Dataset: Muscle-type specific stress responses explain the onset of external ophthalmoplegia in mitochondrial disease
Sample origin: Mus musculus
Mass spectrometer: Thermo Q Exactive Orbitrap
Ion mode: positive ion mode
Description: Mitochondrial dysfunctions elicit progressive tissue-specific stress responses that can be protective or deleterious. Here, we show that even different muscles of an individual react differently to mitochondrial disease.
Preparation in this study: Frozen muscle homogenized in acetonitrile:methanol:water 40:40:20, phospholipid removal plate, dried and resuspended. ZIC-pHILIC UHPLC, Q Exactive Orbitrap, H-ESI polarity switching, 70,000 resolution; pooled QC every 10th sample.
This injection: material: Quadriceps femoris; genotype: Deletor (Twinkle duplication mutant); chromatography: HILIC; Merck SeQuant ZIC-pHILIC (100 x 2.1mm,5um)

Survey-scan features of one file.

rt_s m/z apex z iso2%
565 317.041 5.2e7 1 14
565 212.103 4.8e7 1 -
565 323.075 4.3e6 1 16
565 241.228 3.2e6 - -
566 279.085 1.2e8 1 7
566 285.119 6.1e7 1 1
566 170.092 2.5e7 1 -
566 519.208 1.6e7 1 8
567 241.130 1.7e9 1 1
567 242.127 2.6e7 - -
567 481.252 1.8e7 1 4
567 557.164 1.5e7 1 17
567 595.119 1.2e7 1 22
567 197.140 5.6e6 1 -
567 168.113 5.0e6 - -
569 96.068 4.6e6 - -
570 416.997 7.3e6 - -
571 241.113 4.5e6 - -
573 276.192 3.1e7 1 -
573 120.066 3.0e7 - -
573 90.055 3.5e6 - -
574 94.930 5.2e7 - -
574 74.060 5.8e6 - -
574 102.055 5.0e6 - -
574 83.060 4.3e6 - -
574 114.066 3.5e6 - -
577 195.977 4.3e6 - -
578 233.933 4.6e6 1 25
579 376.788 4.0e6 1 38
579 102.055 3.5e6 1 -
580 176.875 9.0e7 1 22
580 212.095 1.7e7 1 5
580 314.787 8.3e6 1 38
580 250.051 7.8e6 1 8
580 276.832 6.6e6 - -
581 94.930 3.5e7 - -
581 256.093 4.4e6 1 -
584 74.097 3.2e6 - -
586 339.846 3.9e6 - -
587 257.900 9.1e6 1 21
587 60.081 3.0e6 - -
588 296.066 5.9e7 1 6
588 201.934 4.5e7 1 13
588 364.904 1.0e7 - -
589 326.948 5.7e6 - -
589 489.919 3.0e6 - -
591 258.110 4.9e8 1 1
591 451.963 7.6e6 1 25
591 576.978 3.1e6 1 31
592 163.978 5.9e7 1 6
592 414.007 1.8e7 1 16
592 539.022 1.5e7 - -
592 108.011 5.4e6 - -
593 143.049 1.9e7 - -
593 664.036 3.6e6 1 28
593 288.992 3.1e6 - -
594 132.066 4.8e6 - -
594 126.027 4.4e6 - -
594 541.018 3.1e6 - -
595 251.037 1.1e8 1 8
595 376.051 3.1e7 1 12
595 501.066 2.1e7 1 15
595 167.049 9.3e6 - -
595 518.093 7.7e6 1 18
595 393.078 5.5e6 - -
596 126.022 5.6e8 1 5
596 90.055 3.3e7 - -
596 133.074 2.6e7 - -
596 143.049 2.2e7 - -
596 626.081 9.0e6 1 24
596 127.021 4.6e6 - -
598 132.077 3.4e9 - -
598 348.070 3.6e6 - -
600 632.135 4.8e6 - -
601 507.121 1.7e7 1 10
601 132.085 9.3e6 - -
601 132.088 3.6e6 - -
601 420.062 2.9e6 - -
602 132.117 1.2e7 - -
602 257.091 7.2e6 - -
602 215.070 5.8e6 - -
602 551.131 3.2e6 - -
603 513.176 1.5e7 1 9
603 132.035 8.2e6 - -
603 264.143 6.2e6 - -
603 638.190 5.0e6 1 17
606 132.077 5.0e9 1 -
606 90.055 7.3e7 - -
606 650.300 4.0e6 1 -
607 263.146 3.3e8 1 1
607 133.074 5.5e7 - -
607 519.231 1.9e7 1 -
607 644.245 6.1e6 1 -
608 132.072 4.3e7 - -
608 132.036 1.3e7 - -
608 525.285 9.0e6 1 -
608 87.079 4.2e6 - -
608 388.161 3.4e6 - -
609 132.083 2.9e7 - -
609 114.066 2.3e7 1 -
609 132.069 8.1e6 - -
609 132.086 6.9e6 - -
609 134.083 4.2e6 - -
610 133.083 8.1e6 - -
610 426.117 4.7e6 - -
610 132.060 4.2e6 - -
612 132.081 3.3e7 - -
612 132.118 1.2e7 - -
612 132.038 1.0e7 - -
612 278.146 4.3e6 - -
613 132.082 4.0e7 - -
613 170.033 3.4e7 1 9
613 132.092 6.2e6 - -
613 72.055 4.1e6 - -
614 439.161 4.1e6 - -
616 130.050 1.2e8 1 2
616 308.091 1.1e8 1 4
616 346.047 2.1e7 1 11
616 84.044 8.0e6 - -
616 222.988 4.5e6 - -
616 101.071 3.2e6 - -
618 106.086 9.9e6 - -
620 147.076 3.1e8 1 1
620 132.079 4.3e7 - -
620 185.032 2.2e7 - -
620 133.061 1.7e7 1 -
620 94.930 5.9e6 - -
620 118.086 5.1e6 - -
620 74.097 4.6e6 - -
620 88.112 4.4e6 - -
621 257.125 6.5e6 1 -
623 146.092 9.1e6 1 -
623 132.073 3.9e6 - -
625 106.086 5.0e7 1 -
627 148.061 1.1e8 1 1
628 184.073 8.1e7 1 1
628 110.071 4.8e6 - -
629 265.070 2.8e7 1 8
629 210.088 2.6e7 1 -
629 209.104 4.8e6 1 -
629 102.055 3.8e6 - -
629 83.060 3.7e6 - -
630 227.114 9.1e8 1 -
630 271.104 3.4e7 1 1
630 156.077 2.2e7 1 -
630 453.221 2.0e7 1 3
630 228.111 1.3e7 - -
630 198.087 1.0e7 1 -
630 181.109 9.1e6 1 -
631 114.061 6.3e6 - -
631 216.063 4.8e6 1 -
631 110.071 4.3e6 - -
634 90.055 2.7e7 - -
635 104.071 1.0e7 1 -
635 159.157 3.6e6 - -
637 245.113 3.3e6 1 -
638 158.154 3.7e7 - -
638 170.093 1.0e7 1 -
638 147.077 5.1e6 - -
638 162.076 3.2e6 1 -
639 76.039 6.9e6 - -
639 176.056 5.7e6 1 -
641 106.050 2.4e7 1 1
641 114.066 5.9e6 - -
644 212.095 4.1e7 1 1
644 241.130 4.6e6 1 -
644 381.080 3.4e6 1 -
645 176.103 7.6e7 - -
645 134.045 1.7e7 1 1
646 159.077 3.7e7 - -
646 76.039 3.4e7 1 1
646 489.115 2.0e7 1 3
646 218.114 1.4e7 1 -
650 176.103 1.7e8 1 1
650 159.077 5.7e7 1 1
650 173.021 9.2e6 1 -
651 231.098 3.6e6 1 -
655 325.043 8.8e6 1 3
656 168.044 5.2e6 1 5
656 74.097 4.4e6 - -
656 174.149 3.9e6 1 -
657 118.061 1.9e7 1 -
658 360.150 2.8e7 1 2
660 156.077 1.4e7 1 -
671 349.055 3.2e8 1 2
671 697.101 4.8e7 1 5
671 579.074 3.7e6 1 5
672 137.046 1.7e8 1 -
672 138.049 9.8e6 1 -
672 74.097 7.1e6 - -
672 114.066 6.6e6 - -
672 83.060 5.5e6 1 -
672 97.028 5.2e6 1 -
672 231.027 3.7e6 1 -
673 132.077 2.3e8 1 -
673 241.130 4.2e6 - -
673 147.076 3.6e6 - -
679 156.077 1.5e7 1 1
680 74.097 5.3e6 - -
680 104.071 2.9e6 - -
